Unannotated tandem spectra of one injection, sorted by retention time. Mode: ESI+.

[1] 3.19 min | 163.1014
108.083(6) 116.050(8) 117.059(63) 118.066(22) 129.061(9) 130.067(28)
136.114(8) 144.045(4) 145.054(40) 146.061(63) 147.067(11) 156.070(8)
157.075(5) 158.061(23) 159.070(39) 160.078(100) 161.082(16)

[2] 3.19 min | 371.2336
96.045(23) 110.074(30) 120.080(26) 126.055(20) 128.070(18) 129.068(30)
129.105(25) 130.065(46) 130.090(38) 132.080(30) 133.088(34) 137.063(21)
144.082(30) 157.078(23) 157.137(27) 158.062(37) 159.096(31) 169.135(20)
175.087(29) 177.113(22) 178.089(25) 178.137(20) 185.070(21) 196.148(68)
197.134(46) 207.065(20) 214.110(100) 214.160(47) 224.099(20) 224.143(23)
240.098(22) 256.127(20) 312.124(21) 324.129(22) 325.151(21) 369.159(24)

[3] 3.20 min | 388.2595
110.072(57) 120.082(52) 129.103(41) 133.088(96) 134.091(36) 136.077(38)
137.062(33) 152.110(33) 155.086(45) 158.099(29) 164.072(49) 171.110(34)
174.088(46) 177.112(67) 178.062(27) 179.091(30) 185.135(43) 199.073(32)
200.111(28) 203.142(48) 206.086(40) 211.096(100) 215.070(31) 221.049(32)
243.127(29) 259.090(30) 274.116(38) 279.103(29) 297.108(27) 312.128(28)
325.190(27) 340.116(27) 362.158(27) 372.176(35) 386.135(49) 386.160(47)

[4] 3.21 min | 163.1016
91.055(6) 108.083(12) 116.051(10) 117.059(42) 118.065(20) 119.072(5)
122.098(4) 129.059(6) 130.066(28) 131.075(4) 136.115(5) 142.071(4)
144.081(5) 145.053(25) 146.062(89) 147.067(16) 154.071(5) 157.078(5)
158.061(29) 159.069(28) 160.078(100) 161.082(17)

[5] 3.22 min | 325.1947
110.076(17) 114.058(18) 120.082(23) 124.079(29) 130.067(23) 130.090(25)
136.077(13) 137.061(19) 159.039(15) 160.079(35) 161.079(18) 163.089(19)
166.097(16) 168.116(13) 170.100(15) 171.086(18) 172.075(20) 173.087(23)
178.091(13) 181.099(15) 188.074(24) 197.087(13) 200.069(15) 204.067(16)
225.175(14) 229.132(15) 235.187(13) 251.123(16) 252.128(16) 253.139(27)
267.114(20) 278.137(15) 278.146(14) 307.184(37) 308.193(16) 325.196(100)

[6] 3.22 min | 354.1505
110.074(11) 120.083(15) 123.068(12) 129.103(14) 130.067(78) 131.070(12)
132.081(13) 134.061(27) 136.079(24) 140.070(10) 146.062(12) 150.057(96)
151.060(17) 152.073(100) 153.075(11) 159.095(24) 161.073(11) 163.089(57)
175.084(13) 180.106(10) 181.100(22) 181.171(11) 206.086(13) 207.081(20)
225.090(44) 249.106(21) 250.114(10) 263.124(24) 267.117(34) 273.110(10)
275.121(27) 279.117(15) 281.132(39) 282.131(11) 292.148(19) 293.133(23)

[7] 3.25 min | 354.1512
110.073(13) 120.082(17) 129.103(21) 130.066(53) 134.062(48) 136.078(20)
150.057(100) 150.095(15) 152.073(93) 153.074(18) 159.092(28) 161.071(12)
163.089(66) 164.074(12) 164.091(12) 166.083(13) 181.100(15) 181.173(38)
189.069(14) 193.176(14) 194.123(13) 203.079(12) 207.077(22) 209.140(17)
225.091(39) 249.105(18) 263.121(20) 267.117(27) 275.122(33) 279.117(13)
280.126(14) 281.132(33) 292.151(18) 293.135(19) 310.153(20) 352.133(15)

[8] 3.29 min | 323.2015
96.047(16) 110.058(8) 110.075(13) 116.107(13) 120.084(11) 123.044(11)
129.104(13) 130.070(21) 130.089(45) 134.097(15) 136.080(20) 141.105(9)
154.100(9) 156.097(10) 160.080(15) 162.059(9) 166.162(17) 178.090(9)
178.116(8) 180.105(26) 182.083(9) 188.078(10) 192.106(16) 194.120(10)
202.099(9) 215.144(10) 223.145(12) 225.131(23) 228.160(12) 229.068(12)
231.082(9) 267.087(9) 299.150(9) 307.186(9) 321.184(13) 323.201(100)

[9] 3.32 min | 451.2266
110.074(9) 115.087(10) 120.083(100) 121.086(8) 129.105(15) 136.078(19)
141.066(13) 142.090(7) 150.053(6) 158.095(6) 159.080(17) 175.087(9)
187.073(18) 207.075(6) 210.091(11) 212.097(6) 213.098(6) 226.120(6)
227.109(6) 235.112(35) 236.108(8) 240.139(7) 240.149(8) 253.091(6)
254.144(7) 258.078(7) 265.160(17) 270.125(7) 297.141(6) 307.136(7)
334.136(6) 390.181(6) 409.187(6) 431.225(8) 432.219(6) 449.252(8)

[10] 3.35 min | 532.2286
114.104(7) 265.090(7) 275.096(16) 293.083(6) 297.118(6) 325.113(8)
342.117(6) 473.154(100) 474.157(27) 475.163(8) 532.227(9)

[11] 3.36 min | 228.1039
115.054(5) 153.060(4) 154.068(44) 155.068(8) 167.076(12) 179.062(5)
181.079(100) 182.082(20) 183.092(7) 199.091(48) 200.093(7) 209.072(4)

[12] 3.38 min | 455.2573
99.045(41) 101.072(30) 110.070(43) 111.046(39) 116.070(39) 120.085(57)
128.070(29) 129.104(47) 133.088(36) 136.079(100) 150.058(40) 152.068(31)
155.076(38) 159.095(44) 164.115(31) 171.114(30) 173.129(48) 182.119(31)
187.117(30) 195.117(35) 197.128(31) 198.090(43) 201.128(40) 205.091(31)
214.095(31) 243.123(30) 261.139(32) 281.079(40) 305.161(37) 313.122(31)
371.133(34) 424.165(31) 435.214(31) 438.169(38) 453.217(30) 453.255(42)

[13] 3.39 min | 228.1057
105.070(5) 115.054(4) 117.059(5) 127.061(5) 130.068(5) 143.074(5)
145.063(6) 153.060(4) 154.069(56) 155.070(13) 158.098(4) 167.074(11)
168.084(4) 169.086(7) 179.059(7) 180.070(5) 181.078(100) 182.081(6)
183.091(10) 199.090(62) 200.091(15) 209.073(9)

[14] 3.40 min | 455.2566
110.072(35) 111.049(37) 116.074(30) 120.082(94) 125.059(45) 129.107(36)
133.088(46) 136.077(55) 137.060(34) 141.066(34) 155.073(53) 156.080(32)
166.068(33) 166.089(29) 168.070(31) 175.097(33) 180.109(38) 181.101(29)
194.053(29) 199.113(41) 221.119(31) 228.137(27) 229.157(83) 236.102(40)
237.096(28) 243.131(42) 247.116(32) 255.082(38) 306.168(32) 308.087(36)
323.146(27) 385.114(29) 410.205(27) 438.165(33) 453.216(100) 453.269(29)

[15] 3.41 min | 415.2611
110.073(39) 116.073(38) 122.073(25) 129.105(29) 132.104(33) 133.090(100)
136.077(35) 156.084(32) 158.118(39) 164.076(25) 167.085(24) 169.096(27)
173.132(33) 177.058(37) 177.078(26) 177.113(50) 178.054(29) 178.120(26)
180.105(32) 183.117(26) 187.105(27) 199.187(29) 201.117(28) 207.110(23)
216.106(30) 219.124(26) 229.158(31) 234.157(23) 240.123(26) 277.147(25)
296.093(34) 298.125(24) 324.133(25) 325.119(26) 360.145(25) 413.181(49)

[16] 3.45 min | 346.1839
101.072(6) 129.103(6) 139.077(5) 142.079(6) 142.124(10) 143.121(8)
158.096(5) 160.118(6) 161.100(9) 165.092(47) 166.099(15) 167.106(4)
169.135(4) 187.147(44) 202.099(5) 210.093(6) 211.100(100) 212.106(33)
265.134(5) 300.176(4) 346.185(55)

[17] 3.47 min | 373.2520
107.076(37) 110.073(52) 116.076(36) 119.053(29) 120.084(75) 129.067(33)
129.104(47) 132.106(31) 136.077(67) 146.062(69) 150.094(37) 151.043(30)
152.110(37) 155.080(33) 157.068(36) 157.133(31) 159.093(35) 177.057(56)
180.108(31) 181.074(64) 181.111(30) 196.147(60) 197.072(34) 197.131(75)
214.107(38) 214.157(30) 215.143(66) 228.075(30) 242.153(29) 244.102(31)
257.107(35) 285.124(33) 313.078(100) 324.192(36) 358.175(34) 371.171(34)

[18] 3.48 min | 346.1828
139.078(5) 142.076(4) 158.096(6) 161.100(9) 164.081(5) 165.093(37)
166.099(14) 187.147(14) 210.091(7) 211.100(100) 212.106(38) 213.107(5)
300.176(8) 346.183(59)

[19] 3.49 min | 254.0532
108.083(8) 118.069(10) 120.049(7) 120.085(7) 121.011(11) 122.063(9)
122.099(12) 135.097(7) 144.078(8) 146.059(8) 148.078(7) 149.009(26)
150.011(10) 151.042(8) 152.108(9) 164.076(9) 164.113(8) 166.033(11)
171.011(6) 176.020(21) 177.028(100) 178.032(15) 180.108(13) 183.109(11)
190.034(47) 191.044(7) 194.029(32) 195.145(7) 207.113(9) 211.127(12)
218.036(14) 224.106(10) 236.042(46) 237.045(10) 240.106(7) 254.053(11)

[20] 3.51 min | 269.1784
95.091(33) 105.073(74) 107.088(27) 109.066(33) 115.055(27) 119.089(50)
120.082(33) 121.073(30) 121.099(45) 123.117(32) 129.105(39) 131.084(32)
132.094(27) 133.103(100) 135.083(43) 143.087(36) 144.083(34) 146.061(27)
147.047(32) 148.127(30) 149.136(31) 157.103(37) 173.095(25) 177.051(31)
179.108(84) 180.013(47) 181.023(29) 187.148(30) 190.067(29) 197.046(25)
197.118(38) 211.006(29) 229.024(28) 229.147(29) 233.155(53) 269.177(81)

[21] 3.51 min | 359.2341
98.027(17) 110.027(18) 113.110(14) 120.084(21) 124.042(10) 127.051(13)
129.105(22) 132.104(20) 136.075(13) 138.094(29) 140.110(12) 141.105(51)
142.107(20) 155.120(100) 156.102(15) 156.126(13) 163.041(50) 166.091(28)
181.053(19) 183.115(52) 184.112(12) 188.076(16) 200.142(82) 201.125(46)
208.052(10) 208.100(10) 212.094(10) 214.141(11) 219.079(13) 246.154(11)
249.104(10) 279.171(15) 283.114(10) 312.130(10) 325.182(13) 357.183(12)

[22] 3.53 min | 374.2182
102.057(9) 109.079(23) 111.094(16) 116.073(8) 128.072(13) 132.103(10)
137.073(67) 141.067(8) 146.065(10) 153.142(14) 155.084(100) 156.086(19)
165.143(12) 168.083(10) 181.136(16) 186.094(18) 190.090(8) 194.143(14)
197.132(47) 199.124(11) 199.182(10) 215.142(47) 216.146(8) 236.143(8)
242.152(11) 243.092(8) 243.141(14) 252.145(10) 268.170(95) 269.171(16)
312.164(19) 312.212(19) 315.174(18) 316.179(8) 356.203(11) 372.159(9)

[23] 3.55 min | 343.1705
96.046(71) 103.054(25) 110.072(18) 120.082(66) 128.051(24) 134.060(18)
146.062(100) 147.047(23) 148.077(17) 163.045(21) 165.094(24) 166.091(31)
180.103(26) 185.168(52) 188.075(30) 192.068(22) 199.182(21) 209.101(18)
210.068(20) 210.094(16) 211.099(54) 225.094(20) 237.095(36) 239.072(41)
241.093(27) 253.089(18) 254.092(17) 262.079(16) 265.090(68) 266.096(29)
267.069(21) 282.085(16) 297.119(22) 297.160(30) 341.151(29) 343.172(62)

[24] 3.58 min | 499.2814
99.046(56) 110.071(35) 111.046(77) 125.062(65) 129.064(36) 129.105(43)
130.064(50) 133.089(78) 134.062(35) 136.078(78) 137.061(70) 141.104(35)
155.073(100) 156.079(42) 173.084(46) 177.114(55) 178.087(42) 180.105(42)
194.116(34) 199.101(42) 201.123(43) 215.142(61) 224.057(36) 227.107(36)
243.129(36) 261.140(74) 272.130(38) 311.105(35) 319.139(40) 325.183(40)
353.112(35) 382.183(42) 483.236(37) 496.213(47) 497.201(70) 499.277(49)

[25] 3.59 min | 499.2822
99.044(26) 111.046(57) 120.083(21) 121.064(16) 123.044(17) 125.061(38)
129.060(16) 129.103(17) 131.069(16) 133.088(62) 136.077(25) 155.074(100)
156.014(20) 167.081(17) 173.084(32) 175.097(17) 177.114(39) 178.088(20)
180.102(26) 183.112(15) 187.108(16) 194.084(19) 197.127(15) 199.101(33)
199.182(18) 225.137(16) 230.123(15) 243.125(22) 254.167(15) 258.108(16)
261.140(22) 287.155(17) 305.163(21) 409.177(16) 496.201(16) 497.245(29)

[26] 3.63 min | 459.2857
110.070(9) 120.083(13) 124.079(8) 128.071(8) 130.086(7) 133.088(100)
134.092(13) 136.078(7) 147.111(9) 156.077(10) 166.088(10) 175.098(13)
177.114(43) 180.101(8) 194.081(8) 199.182(8) 201.121(14) 206.081(12)
211.077(7) 211.135(7) 213.090(7) 214.120(7) 215.141(12) 229.121(19)
239.154(7) 249.114(9) 250.167(8) 252.096(9) 262.126(8) 274.112(7)
287.064(8) 314.139(8) 317.154(7) 327.154(7) 456.242(14) 457.240(10)

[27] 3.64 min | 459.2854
118.092(8) 120.081(11) 127.092(7) 130.086(7) 133.088(100) 134.091(6)
137.060(8) 156.080(8) 166.086(9) 171.079(6) 173.090(8) 173.134(9)
177.113(33) 178.119(7) 178.141(6) 181.101(7) 186.084(6) 187.106(8)
187.143(7) 199.183(7) 201.123(17) 202.121(7) 215.143(11) 217.084(7)
224.102(6) 229.121(12) 238.090(6) 243.142(8) 275.117(8) 315.172(6)
316.129(6) 331.082(8) 339.085(7) 440.176(8) 457.200(10) 459.285(7)

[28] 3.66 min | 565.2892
108.045(21) 110.070(10) 116.070(15) 120.082(15) 129.104(10) 130.090(13)
136.079(16) 149.059(10) 150.060(9) 153.057(9) 156.012(93) 173.127(8)
180.101(10) 181.052(9) 181.101(19) 187.141(8) 194.080(8) 201.124(8)
213.168(8) 225.076(8) 249.121(8) 258.145(11) 259.117(9) 266.103(8)
267.128(9) 285.025(85) 303.129(10) 303.171(10) 313.156(8) 319.203(8)
339.208(9) 487.198(8) 521.255(9) 563.204(10) 563.269(8) 565.289(100)

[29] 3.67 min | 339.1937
126.093(6) 136.076(16) 137.062(5) 137.082(5) 151.076(6) 163.089(8)
164.071(11) 181.098(9) 182.082(7) 194.118(5) 196.098(100) 197.082(31)

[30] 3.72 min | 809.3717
120.082(11) 182.081(9) 183.115(17) 201.124(10) 203.103(10) 216.098(37)
226.082(9) 229.122(8) 231.099(22) 237.123(39) 244.093(100) 245.097(12)
312.158(21) 315.170(11) 325.156(9) 330.166(19) 343.161(63) 344.167(12)
375.191(9) 378.167(17) 426.202(18) 427.193(13) 444.211(28) 445.215(10)
467.218(19) 537.229(8) 538.216(9) 555.245(30) 556.245(15) 566.282(9)
573.251(34) 574.267(13) 692.336(9) 720.324(18) 721.326(10) 809.369(21)

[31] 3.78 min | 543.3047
99.045(56) 110.068(10) 111.045(81) 120.080(11) 125.062(23) 129.056(24)
129.102(14) 131.070(20) 133.087(97) 136.075(25) 137.061(17) 151.094(13)
155.070(100) 156.074(15) 157.099(11) 173.083(27) 175.097(11) 177.112(34)
187.108(19) 187.144(34) 188.146(10) 195.124(15) 199.096(21) 201.124(10)
211.141(11) 215.139(23) 229.156(69) 239.149(19) 243.124(22) 261.134(12)
287.148(12) 305.156(10) 461.300(12) 540.229(11) 541.259(19) 543.299(16)

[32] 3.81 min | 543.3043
99.046(9) 111.045(10) 116.072(9) 125.057(8) 129.102(11) 133.085(20)
136.077(11) 137.063(9) 143.118(10) 155.073(10) 156.077(11) 164.071(10)
173.130(10) 182.082(13) 182.124(11) 187.107(10) 188.074(9) 201.125(9)
202.084(12) 215.141(15) 226.097(9) 226.156(12) 227.169(9) 229.155(15)
230.079(16) 235.105(9) 236.100(9) 257.092(10) 308.162(11) 309.072(9)
312.147(9) 357.191(11) 391.176(11) 432.168(9) 461.302(13) 541.267(100)

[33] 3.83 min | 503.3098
102.057(20) 110.072(20) 120.080(23) 130.086(43) 131.071(23) 132.084(24)
133.086(100) 134.059(26) 136.076(55) 139.040(20) 146.070(20) 150.058(25)
156.079(18) 164.074(29) 173.130(21) 177.112(60) 180.101(44) 183.077(22)
197.127(19) 207.114(21) 215.140(24) 223.156(20) 231.155(19) 244.133(19)
246.135(19) 255.108(22) 257.099(19) 279.160(18) 291.127(19) 343.137(22)
345.139(22) 350.147(22) 356.154(22) 424.190(19) 501.226(36) 501.285(22)

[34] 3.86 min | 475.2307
96.043(10) 110.072(16) 116.072(13) 120.081(19) 128.071(13) 133.085(15)
136.077(13) 143.121(9) 148.066(10) 166.087(10) 168.069(12) 177.113(13)
180.101(29) 185.165(11) 186.123(11) 187.147(10) 197.130(15) 199.084(11)
201.121(11) 215.141(18) 227.110(12) 243.136(12) 263.144(16) 269.081(11)
279.135(17) 315.133(10) 332.130(9) 333.122(11) 333.163(9) 334.153(10)
336.126(10) 368.158(14) 429.202(11) 473.171(13) 473.230(20) 475.229(100)

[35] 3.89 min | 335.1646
120.084(32) 124.076(31) 129.104(20) 130.065(16) 134.062(24) 139.050(15)
142.088(18) 148.078(87) 149.059(16) 152.065(20) 154.060(16) 160.078(19)
164.076(23) 166.089(100) 168.106(15) 173.086(17) 174.091(17) 175.123(17)
176.074(38) 181.103(17) 183.086(15) 185.100(21) 191.078(25) 191.108(14)
194.083(67) 195.088(26) 200.062(15) 205.102(14) 206.077(22) 217.089(16)
234.151(35) 243.114(16) 254.120(17) 258.133(19) 290.115(16) 291.095(17)

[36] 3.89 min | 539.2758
120.080(23) 129.105(16) 130.069(21) 136.077(25) 141.102(15) 143.123(17)
158.100(16) 164.075(17) 166.087(15) 175.124(15) 180.104(21) 186.127(33)
187.056(19) 188.069(17) 194.122(29) 197.132(16) 203.105(31) 209.097(18)
211.146(18) 213.094(16) 215.137(23) 232.095(15) 245.092(15) 251.103(19)
253.082(15) 269.157(16) 388.146(19) 406.177(16) 427.260(20) 435.217(15)
453.210(15) 481.263(18) 502.182(16) 536.219(18) 537.241(19) 539.277(100)

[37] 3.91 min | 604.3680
99.047(14) 111.047(20) 125.062(16) 129.057(11) 131.073(11) 133.089(100)
134.092(13) 136.079(8) 137.063(20) 151.098(13) 155.074(68) 173.084(23)
175.098(21) 177.115(47) 178.120(7) 180.106(8) 195.127(12) 199.100(18)
203.147(6) 217.110(8) 221.148(9) 239.154(13) 243.127(15) 261.138(19)
283.182(7) 287.156(13) 305.165(38) 306.171(9) 331.180(7) 349.193(10)
393.218(6) 455.245(7) 543.316(9) 587.342(55) 588.346(23) 604.371(12)

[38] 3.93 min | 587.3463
99.048(36) 111.048(34) 113.061(7) 125.062(20) 129.059(18) 131.075(11)
133.090(100) 134.091(6) 137.064(14) 151.101(6) 155.074(64) 156.017(15)
156.080(9) 157.090(6) 173.086(22) 175.100(17) 177.117(46) 195.127(11)
199.102(22) 203.149(6) 217.110(9) 219.124(6) 239.150(13) 243.129(10)
261.139(11) 283.183(8) 285.027(15) 287.027(6) 287.157(13) 293.152(6)
305.167(10) 331.183(8) 349.195(8) 499.287(9) 585.305(29) 587.346(14)

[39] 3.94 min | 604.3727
99.048(27) 111.047(27) 115.079(30) 119.089(10) 125.064(20) 129.057(11)
133.090(76) 137.063(15) 155.074(45) 156.077(11) 159.121(25) 163.116(9)
173.085(25) 175.102(16) 177.116(43) 195.128(15) 199.101(14) 203.149(100)
204.152(16) 219.125(11) 221.159(57) 222.162(9) 239.161(10) 243.129(17)
261.139(19) 267.166(19) 285.178(9) 287.159(18) 303.190(11) 305.168(13)
331.187(10) 349.194(9) 399.082(12) 543.315(9) 587.346(56) 588.353(23)

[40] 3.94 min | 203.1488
91.058(8) 92.060(5) 103.056(7) 104.065(10) 105.073(10) 115.059(6)
117.075(15) 119.089(100) 120.091(15) 128.066(15) 129.074(30) 130.082(11)
131.090(23) 132.088(6) 133.104(5) 141.073(5) 142.081(5) 143.089(20)
144.097(36) 145.102(6) 147.060(5) 155.090(5) 157.104(9) 159.120(62)
160.124(15)

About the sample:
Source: Homo sapiens
Instrument: maXis
Study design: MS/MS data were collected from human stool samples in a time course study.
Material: stool
Method: maXis instrument, MS/MS
Project: Human Stool Study from Human Stool
